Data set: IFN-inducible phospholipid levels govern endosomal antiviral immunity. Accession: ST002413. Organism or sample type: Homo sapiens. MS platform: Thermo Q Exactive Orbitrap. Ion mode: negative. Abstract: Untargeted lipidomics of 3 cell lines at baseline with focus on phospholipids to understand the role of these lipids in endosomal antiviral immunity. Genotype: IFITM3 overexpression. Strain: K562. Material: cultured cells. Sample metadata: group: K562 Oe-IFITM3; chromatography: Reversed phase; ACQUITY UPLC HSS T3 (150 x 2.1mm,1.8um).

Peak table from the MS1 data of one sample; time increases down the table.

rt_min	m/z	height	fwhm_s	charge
6.13	586.317	4.7e3	3	-
6.13	659.344	4.5e3	8	-
6.13	206.851	4.4e3	16	-
6.13	214.852	3.8e3	7	-
6.14	394.176	1.3e4	15	-
6.14	409.168	8.3e3	14	-
6.14	469.160	7.3e3	13	-
6.14	272.232	6.8e3	17	-
6.14	426.138	6.4e3	12	-
6.14	192.856	6.2e3	15	-
6.14	489.229	6.1e3	12	-
6.14	495.141	5.2e3	13	-
6.14	369.129	4.5e3	30	-
6.14	709.432	4.5e3	7	-
6.14	487.133	4.3e3	10	-
6.14	450.156	4.0e3	10	-
6.14	297.208	4.0e3	14	-
6.14	205.160	4.0e3	12	-
6.14	166.993	3.8e3	16	-
6.16	489.192	1.3e4	13	-
6.16	583.152	6.1e3	14	-
6.16	384.148	6.0e3	15	-
6.16	194.989	5.1e3	26	-
6.16	195.103	4.4e3	33	-
6.16	764.584	4.3e3	3	-
6.17	212.850	7.0e3	22	-
6.17	408.229	5.6e3	8	-
6.17	332.175	5.1e3	14	-
6.17	341.271	5.0e3	18	-
6.17	557.180	4.7e3	12	-
6.17	209.005	3.7e3	6	-
6.17	488.131	5.6e3	14	-
6.17	409.147	5.0e3	14	-
6.17	571.196	4.4e3	15	-
6.17	153.055	4.0e3	15	-
6.19	150.067	2.1e4	17	-
6.19	241.073	1.0e4	40	-
6.19	272.862	5.1e3	28	-
6.19	403.129	4.3e3	19	-
6.19	209.130	4.2e3	43	-
6.19	242.185	4.0e3	33	-
6.19	325.249	3.7e3	6	-
6.20	211.930	4.5e3	24	-
6.20	227.042	4.0e3	8	-
6.20	270.861	3.9e3	4	-
6.20	314.970	3.9e3	4	-
6.20	220.996	6.1e3	12	-
6.20	266.152	4.6e3	13	-
6.22	367.218	2.9e4	4	1
6.22	475.201	4.9e3	27	-
6.22	297.136	4.6e3	5	-
6.23	171.958	5.9e3	184	-
6.23	268.237	5.6e3	52	-
6.23	180.923	4.2e3	12	-
6.25	232.966	5.5e3	16	-
6.25	200.137	4.1e3	18	-
6.26	526.317	9.2e3	3	-
6.26	342.130	5.2e3	46	-
6.26	249.150	4.6e3	5	-
6.26	837.551	4.2e3	5	-
6.26	311.189	4.0e3	4	-
6.26	834.531	3.8e3	6	-
6.26	166.098	3.8e3	8	-
6.27	512.301	8.6e3	4	-
6.27	349.207	5.6e3	4	-
6.28	509.150	5.7e3	25	-
6.28	221.082	3.8e3	12	-
6.29	205.160	4.3e3	17	-
6.30	271.193	4.8e3	15	-
6.30	384.968	4.4e3	18	-
6.31	178.966	4.7e3	9	-
6.31	157.051	4.4e3	28	-
6.32	1165.993	4.0e3	9	-
6.33	557.336	9.0e3	8	1
6.33	387.028	5.0e3	7	-
6.33	153.092	4.6e3	27	-
6.33	385.966	4.3e3	9	-
6.33	452.956	4.3e3	5	-
6.34	474.265	6.1e3	3	-
6.34	571.291	5.7e3	3	-
6.34	813.551	4.1e3	5	-
6.34	211.920	6.9e3	125	-
6.34	299.007	4.5e3	22	-
6.34	211.064	4.5e3	17	-
6.34	184.098	3.9e3	7	-
6.35	411.244	1.7e4	5	-
6.35	416.024	5.3e3	61	-
6.36	422.330	1.7e4	6	1
6.36	256.201	5.1e3	25	-
6.36	192.103	4.9e3	30	-
6.37	394.298	9.6e3	7	-
6.37	608.360	6.1e3	7	-
6.37	207.114	4.7e3	6	-
6.38	403.197	1.8e4	19	1
6.38	408.314	1.5e4	7	1
6.38	656.159	8.8e3	5	-
6.38	296.261	4.6e3	6	-
6.38	805.583	4.0e3	14	-
6.38	715.550	3.9e3	6	-
6.38	183.077	3.9e3	16	-
